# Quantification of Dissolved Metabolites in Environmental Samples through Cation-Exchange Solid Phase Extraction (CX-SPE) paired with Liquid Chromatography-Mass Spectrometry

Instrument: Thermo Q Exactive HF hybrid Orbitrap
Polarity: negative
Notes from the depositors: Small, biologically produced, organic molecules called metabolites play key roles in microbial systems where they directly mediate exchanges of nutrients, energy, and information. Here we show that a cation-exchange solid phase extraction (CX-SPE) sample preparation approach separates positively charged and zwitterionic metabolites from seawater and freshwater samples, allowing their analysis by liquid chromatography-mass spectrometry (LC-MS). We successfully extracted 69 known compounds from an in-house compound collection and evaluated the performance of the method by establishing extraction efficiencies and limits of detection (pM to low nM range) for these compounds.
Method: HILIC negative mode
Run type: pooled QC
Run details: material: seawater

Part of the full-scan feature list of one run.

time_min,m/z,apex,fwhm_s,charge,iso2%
14.41,368.926,1.0e5,10,-,-
14.41,118.998,8.4e4,29,-,-
14.41,95.013,6.4e4,12,-,-
14.43,100.490,1.5e5,7,-,-
14.43,156.996,8.0e4,18,-,-
14.43,374.952,7.4e4,11,-,-
14.44,222.968,3.1e5,13,-,-
14.44,328.934,1.4e5,13,-,-
14.44,136.942,1.3e5,38,-,-
14.44,171.983,1.2e5,11,-,-
14.44,61.027,7.9e4,4,-,-
14.44,258.922,4.2e4,57,-,-
14.44,416.843,4.1e4,6,-,-
14.44,285.965,4.1e4,13,-,-
14.44,158.975,4.0e4,10,-,-
14.44,384.899,3.9e4,7,-,-
14.46,434.898,5.4e4,17,-,-
14.46,424.963,3.7e4,7,-,-
14.48,100.986,7.8e4,14,-,-
14.48,61.017,7.2e4,14,-,-
14.48,84.044,3.6e4,31,-,-
14.49,212.020,4.3e4,14,-,-
14.49,61.009,3.8e4,29,-,-
14.51,227.504,4.1e4,31,-,-
14.52,182.009,3.7e4,16,-,-
14.56,212.876,4.0e4,54,-,-
14.57,216.934,5.8e4,12,-,-
14.62,256.927,4.4e4,16,-,-
14.66,150.962,5.8e4,18,-,-
14.67,330.872,9.3e4,16,-,-
14.67,204.497,7.7e4,18,-,-
14.67,122.024,3.9e4,77,-,-
14.69,181.328,4.1e4,25,-,-
14.71,264.900,1.3e5,18,-,-
14.71,287.954,7.5e4,17,-,-
14.71,110.969,7.1e4,14,-,-
14.72,288.951,3.0e5,23,-,-
14.72,114.935,9.8e4,45,-,-
14.72,125.899,8.4e4,46,-,-
14.72,243.088,7.5e4,19,-,-
14.72,107.986,5.8e4,15,-,-
14.72,370.864,5.3e4,21,-,-
14.72,340.931,4.3e4,9,-,-
14.72,240.881,3.9e4,13,-,-
14.74,115.050,3.9e4,34,-,-
14.75,66.009,2.9e5,7,-,-
14.75,95.024,2.7e5,19,-,-
14.75,107.024,2.7e5,19,-,-
14.75,116.024,1.6e5,7,-,-
14.75,165.078,1.0e5,14,-,-
14.75,94.004,7.7e4,14,-,-
14.75,135.031,7.7e4,9,-,-
14.75,117.020,6.1e4,6,-,-
14.75,217.073,5.7e4,9,-,-
14.75,61.027,5.3e4,6,-,-
14.75,132.020,5.1e4,16,-,-
14.75,164.065,5.1e4,30,-,-
14.75,209.976,5.0e4,22,-,-
14.75,242.105,4.5e4,11,-,-
14.75,135.019,4.4e4,18,-,-
14.75,137.071,3.8e4,82,-,-
14.75,164.035,3.7e4,32,-,-
14.75,207.089,3.6e4,25,-,-
14.75,218.105,3.6e4,29,-,-
14.77,224.907,2.4e5,18,-,-
14.77,210.972,2.2e5,21,-,-
14.77,270.940,1.4e5,22,-,-
14.77,262.954,1.4e5,11,-,-
14.77,300.867,1.1e5,11,-,-
14.77,166.062,9.0e4,21,-,-
14.77,76.987,5.8e4,19,-,-
14.77,289.950,5.6e4,10,-,-
14.77,366.839,5.1e4,12,-,-
14.77,522.755,4.3e4,11,-,-
14.77,366.928,4.0e4,16,-,-
14.77,111.008,3.7e4,16,-,-
14.77,215.069,3.5e4,11,-,-
14.79,172.970,3.6e4,10,-,-
14.79,269.944,3.5e4,15,-,-
14.82,211.279,4.6e4,34,-,-
14.82,148.113,3.7e4,21,-,-
14.84,380.824,7.8e4,22,-,-
14.84,402.806,5.4e4,9,-,-
14.84,84.044,3.7e4,15,-,-
14.85,61.036,7.3e4,29,-,-
14.85,212.017,5.3e4,41,-,-
14.85,226.003,4.3e4,9,-,-
14.87,241.085,6.6e4,11,-,-
14.87,240.089,4.7e4,68,-,-
14.87,119.043,3.6e4,25,-,-
14.88,61.010,4.7e4,12,-,-
14.88,348.917,4.1e4,21,-,-
14.88,139.969,3.9e4,7,-,-
14.88,452.877,3.9e4,12,-,-
14.90,96.941,1.4e5,12,-,-
14.90,61.027,7.0e4,7,-,-
14.90,115.014,4.9e4,14,-,-
14.90,297.154,3.6e4,25,-,-
14.90,94.963,3.6e4,36,-,-
14.92,81.952,6.5e4,10,-,-
14.92,296.922,5.7e4,10,-,-
14.93,95.951,1.5e5,16,-,-
14.93,180.942,6.6e4,15,-,-
14.93,94.996,4.0e4,29,-,-
14.95,61.017,1.9e5,7,-,-
14.95,528.952,1.2e5,8,-,-
14.95,203.056,1.1e5,18,-,-
14.95,492.881,9.9e4,14,-,-
14.95,175.937,8.4e4,6,-,-
14.95,196.932,7.5e4,9,-,-
14.95,61.027,7.4e4,14,-,-
14.95,195.927,7.2e4,10,-,-
14.95,176.933,7.0e4,6,-,-
14.95,210.992,7.0e4,11,-,-
14.95,96.713,6.4e4,12,-,-
14.95,232.884,5.8e4,13,-,-
14.95,271.926,5.6e4,13,-,-
14.95,768.851,4.1e4,6,-,-
14.96,120.937,1.4e5,15,-,-
14.96,409.002,1.3e5,9,-,-
14.96,308.049,1.3e5,15,-,-
14.96,253.915,1.2e5,10,-,-
14.96,254.912,1.2e5,10,-,-
14.96,134.915,1.0e5,16,-,-
14.96,612.830,8.3e4,12,-,-
14.96,138.984,6.9e4,12,-,-
14.96,281.249,5.9e4,24,-,-
14.96,272.923,5.7e4,13,-,-
14.96,152.917,5.4e4,13,-,-
14.96,227.503,5.1e4,34,-,-
14.96,212.134,4.4e4,8,-,-
14.98,61.115,2.2e5,29,-,-
14.98,218.905,1.3e5,15,-,-
14.98,218.944,8.2e4,12,-,-
14.98,314.878,8.0e4,13,-,-
14.98,97.206,7.3e4,11,-,-
14.98,648.902,6.8e4,12,-,-
14.98,330.893,6.7e4,13,-,-
14.98,684.973,6.4e4,11,-,-
14.98,61.009,4.6e4,22,-,-
14.98,215.057,4.6e4,29,-,-
14.98,732.780,4.2e4,9,-,-
15.00,336.860,2.8e5,15,-,-
15.00,191.020,1.5e5,20,-,-
15.00,576.759,6.2e4,15,-,-
15.00,226.074,3.8e4,9,-,-
15.01,456.809,1.4e5,15,-,-
15.01,348.904,8.2e4,9,-,-
15.01,598.742,5.7e4,16,-,-
15.01,434.827,5.7e4,13,-,-
15.03,238.892,2.4e5,24,-,-
15.03,358.842,1.5e5,11,-,-
15.03,478.791,9.0e4,16,-,-
15.03,500.773,5.5e4,17,-,-
15.03,338.855,4.4e4,15,-,-
15.05,260.874,2.4e5,13,-,-
15.05,366.838,5.9e4,18,-,-
15.05,190.965,4.7e4,8,-,-
15.05,215.997,4.4e4,10,-,-
15.06,92.050,1.5e5,316,-,-
15.06,402.806,7.4e4,12,-,-
15.06,61.003,6.1e4,14,-,-
15.06,184.991,5.6e4,14,-,-
15.06,114.994,5.5e4,11,-,-
15.06,272.884,3.7e4,7,-,-
15.08,230.997,1.3e5,12,-,-
15.08,235.954,6.7e4,17,-,-
15.08,112.014,3.8e4,24,-,-
15.08,127.896,3.6e4,30,-,-
15.09,307.986,4.4e4,28,-,-
15.13,212.134,4.0e4,8,-,-
15.14,216.981,3.1e5,15,-,-
15.14,139.006,7.8e4,76,-,-
15.14,242.177,4.7e4,14,-,-
15.14,240.881,3.9e4,42,-,-
15.16,224.907,2.8e5,52,-,-
15.16,208.935,1.6e5,34,-,-
15.16,173.957,1.3e5,62,-,-
15.16,210.932,5.7e4,36,-,-
15.16,212.131,5.4e4,56,-,-
15.16,348.871,4.7e4,20,-,-
15.18,406.831,4.8e4,14,-,-
15.23,264.900,1.6e5,51,-,-
15.23,286.913,6.0e4,38,-,-
15.24,370.864,6.4e4,45,-,-
15.24,239.141,4.0e4,103,-,-
15.24,110.071,3.9e4,11,-,-
15.26,61.010,4.7e4,9,-,-
15.27,108.039,9.6e4,11,-,-
15.27,119.048,3.9e4,21,-,-
15.27,246.100,3.9e4,31,-,-
15.29,267.101,3.7e4,42,-,-
15.29,280.874,3.6e4,22,-,-
15.31,125.035,1.5e5,35,-,-
15.31,119.024,1.5e5,20,-,-
15.31,89.014,1.4e5,29,-,-
15.31,114.019,1.3e5,47,-,-
15.31,228.089,1.1e5,9,-,-
15.31,174.067,1.0e5,30,-,-
15.31,196.063,9.6e4,16,-,-
15.31,161.083,9.4e4,33,-,-
15.31,123.019,9.0e4,13,-,-
15.31,155.036,7.1e4,9,-,-
15.31,148.062,5.8e4,29,-,-
15.31,177.041,5.7e4,19,-,-
15.31,255.100,5.0e4,23,-,-
15.31,230.069,4.4e4,9,-,-
15.31,170.047,4.3e4,27,-,-
15.31,160.070,3.9e4,11,-,-
15.31,244.084,3.7e4,9,-,-
15.31,123.030,3.7e4,8,-,-
15.32,61.002,2.3e5,6,-,-
15.32,330.872,1.0e5,60,-,-
15.32,212.020,5.8e4,26,-,-
15.32,139.062,3.9e4,19,-,-
15.32,188.083,3.6e4,22,-,-
15.34,232.925,1.2e5,59,-,-
15.34,141.000,9.4e4,90,-,-
15.34,134.864,5.9e4,11,-,-
15.34,197.083,3.6e4,49,-,-
15.36,156.041,3.9e4,32,-,-
15.37,114.935,1.0e5,22,-,-
15.37,61.027,5.4e4,13,-,-
15.39,155.946,6.1e4,45,-,-
15.39,243.993,4.8e4,15,-,-
15.39,339.201,3.6e4,29,-,-
15.41,61.010,3.9e4,13,-,-
15.41,82.960,3.5e4,54,-,-
15.44,125.899,7.0e4,12,-,-
15.44,240.089,4.5e4,40,-,-
15.46,212.016,5.5e4,52,-,-
15.47,272.019,6.4e4,14,-,-
15.49,123.067,3.8e4,24,-,-
15.51,174.954,8.9e4,73,-,-
15.52,114.935,8.2e4,5,-,-
15.54,146.965,4.4e4,27,-,-
15.59,189.040,1.1e5,13,-,-
15.60,61.027,5.4e4,28,-,-
15.62,129.019,2.1e5,12,-,-
15.62,85.028,1.4e5,17,-,-
15.62,157.011,4.9e4,8,-,-
15.64,227.503,4.1e4,10,-,-
15.65,115.076,1.2e5,427,-,-
15.67,114.935,9.4e4,166,-,-
15.67,111.008,7.4e4,16,-,-
15.67,226.074,5.1e4,20,-,-
15.67,178.934,3.8e4,42,-,-
15.67,129.045,3.8e4,10,-,-
15.69,436.836,4.7e4,24,-,-
15.74,61.002,1.7e5,6,-,-
15.75,125.899,6.4e4,13,-,-
15.75,195.992,5.5e4,10,-,-
15.77,126.030,4.0e4,44,-,-
15.79,175.024,1.7e5,13,-,-
15.79,172.051,6.2e4,37,-,-
15.79,117.020,6.1e4,16,-,-
15.79,192.078,4.6e4,18,-,-
15.79,350.871,3.9e4,47,-,-
15.79,251.106,3.9e4,65,-,-
15.80,158.893,6.7e4,19,-,-
15.82,257.116,3.6e4,25,-,-
15.84,160.892,1.0e5,20,-,-
15.84,234.872,7.0e4,19,-,-
15.85,162.893,1.6e5,21,-,-
15.85,237.871,8.7e4,18,-,-
15.85,242.873,6.5e4,13,-,-
15.85,164.895,6.3e4,22,-,-
15.85,125.899,5.8e4,12,-,-
15.85,220.084,3.7e4,16,-,-
15.85,339.201,3.6e4,24,-,-
15.87,156.894,1.1e5,20,-,-
15.87,238.870,9.3e4,20,-,-
15.87,239.872,4.6e4,21,-,-
15.89,159.893,9.3e4,24,-,-
15.89,161.894,7.1e4,19,-,-
15.89,236.871,4.4e4,22,-,-
15.94,240.871,1.3e5,19,-,-
15.94,127.896,3.9e4,12,-,-
15.95,187.074,4.0e4,12,-,-
15.97,116.982,5.3e4,27,-,-
15.97,125.071,3.7e4,63,-,-
15.99,133.059,1.1e5,12,-,-
15.99,200.094,8.2e4,18,-,-
15.99,159.031,7.6e4,7,-,-
15.99,169.052,6.8e4,4,-,-
15.99,190.062,5.7e4,7,-,-
15.99,61.027,5.5e4,18,-,-
15.99,170.047,4.9e4,11,-,-
15.99,223.074,4.1e4,28,-,-
15.99,227.105,4.0e4,32,-,-
15.99,153.066,3.8e4,17,-,-
15.99,151.070,3.6e4,12,-,-
16.05,61.002,1.2e5,5,-,-
16.05,61.009,4.5e4,50,-,-
16.07,116.034,4.1e4,55,-,-
16.10,125.899,7.2e4,29,-,-
16.12,191.020,2.0e5,164,-,-
16.12,212.131,5.0e4,11,-,-
16.13,127.014,3.7e4,19,-,-
16.15,136.891,4.8e4,6,-,-
16.15,235.122,3.6e4,80,-,-
16.18,112.014,3.6e4,22,-,-
16.20,227.503,3.6e4,41,-,-
16.22,117.018,3.0e5,17,-,-
16.23,122.967,3.2e5,74,-,-
16.23,161.009,1.2e5,10,-,-
16.25,212.133,5.1e4,24,-,-
16.27,195.906,2.5e5,21,-,-
16.27,61.997,2.5e5,5,-,-
16.27,114.933,1.6e5,19,-,-
16.27,136.891,1.0e5,20,-,-
16.27,61.017,8.6e4,6,-,-
16.27,135.894,6.1e4,11,-,-
16.27,157.011,5.8e4,24,-,-
16.27,197.083,5.2e4,10,-,-
16.28,272.884,1.9e5,22,-,-
16.30,192.911,1.0e5,13,-,-
16.32,99.925,1.5e5,28,-,-
16.32,118.926,8.2e4,23,-,-
16.32,196.903,6.7e4,19,-,-
16.33,61.001,2.4e5,7,-,-
16.33,218.105,4.3e4,24,-,-
16.33,201.089,3.8e4,10,-,-
16.35,212.019,5.5e4,42,-,-
16.35,61.027,5.3e4,12,-,-
16.35,273.884,3.9e4,27,-,-
16.37,112.998,5.7e4,147,-,-
16.37,139.937,4.4e4,75,-,-
16.40,143.915,8.0e4,26,-,-
16.40,139.006,7.1e4,113,-,-
16.42,141.000,1.1e5,57,-,-
16.50,138.987,3.9e4,134,-,-
16.51,119.035,4.4e4,10,-,-
16.51,182.057,3.6e4,65,-,-
16.58,136.942,1.3e5,72,-,-
16.60,137.940,2.2e5,90,-,-
16.60,61.027,5.6e4,48,-,-
16.60,109.941,5.4e4,71,-,-
16.60,157.011,4.3e4,19,-,-
16.60,187.074,3.7e4,43,-,-
16.61,61.002,2.0e5,10,-,-
16.70,244.084,4.0e4,7,-,-
16.70,178.073,3.6e4,70,-,-
16.71,111.019,1.5e5,53,-,-
16.71,117.020,6.3e4,5,-,-
16.73,269.116,3.8e4,6,-,-
16.78,156.041,3.9e4,29,-,-
16.80,360.889,5.1e4,27,-,-
16.86,131.993,3.8e4,11,-,-
16.88,108.019,3.1e5,35,-,-
16.88,230.105,7.4e4,20,-,-
16.88,118.004,4.4e4,14,-,-
16.88,252.101,4.0e4,14,-,-
16.88,93.019,3.9e4,26,-,-
16.88,119.035,3.8e4,29,-,-
16.88,68.024,3.7e4,13,-,-
16.88,180.041,3.6e4,19,-,-
16.90,108.056,1.2e5,7,-,-
16.90,168.041,4.4e4,15,-,-
16.90,218.105,4.3e4,16,-,-
16.90,187.098,3.9e4,154,-,-
16.90,153.066,3.7e4,23,-,-
16.91,61.002,1.1e5,8,-,-
16.91,94.040,5.9e4,16,-,-
16.93,146.046,4.4e4,6,-,-
16.93,127.014,3.9e4,38,-,-
16.93,230.069,3.8e4,42,-,-
16.93,158.016,3.6e4,19,-,-
16.94,61.017,1.2e5,10,-,-
16.94,183.988,7.1e4,10,-,-
16.96,61.010,5.2e4,14,-,-
16.98,61.027,4.5e4,10,-,-
17.03,133.014,8.3e4,29,-,-
17.03,117.020,6.1e4,18,-,-
17.03,160.070,3.8e4,104,-,-
17.04,283.629,4.5e4,391,-,-
17.04,192.078,4.0e4,79,-,-
17.08,212.019,5.9e4,131,-,-
17.13,61.027,5.6e4,29,-,-
17.15,61.996,2.3e5,6,-,-
17.15,61.002,1.5e5,7,-,-
17.18,61.017,5.3e4,10,-,-
17.21,144.056,2.1e5,43,-,-
17.21,133.040,1.7e5,39,-,-
17.21,146.072,1.7e5,46,-,-
17.21,146.035,1.5e5,54,-,-
17.21,108.056,1.3e5,38,-,-
17.21,94.004,1.2e5,4,-,-
17.21,117.020,1.0e5,4,-,-
17.21,159.031,9.5e4,5,-,-
17.21,79.029,8.8e4,5,-,-
17.21,132.020,7.2e4,5,-,-
17.21,177.042,6.8e4,10,-,-
17.21,185.047,5.8e4,7,-,-
17.21,123.030,5.4e4,10,-,-
17.21,172.071,5.3e4,5,-,-
17.21,227.105,4.6e4,20,-,-
17.21,187.074,4.5e4,3,-,-
17.21,269.116,4.4e4,39,-,-
17.21,251.106,4.4e4,53,-,-
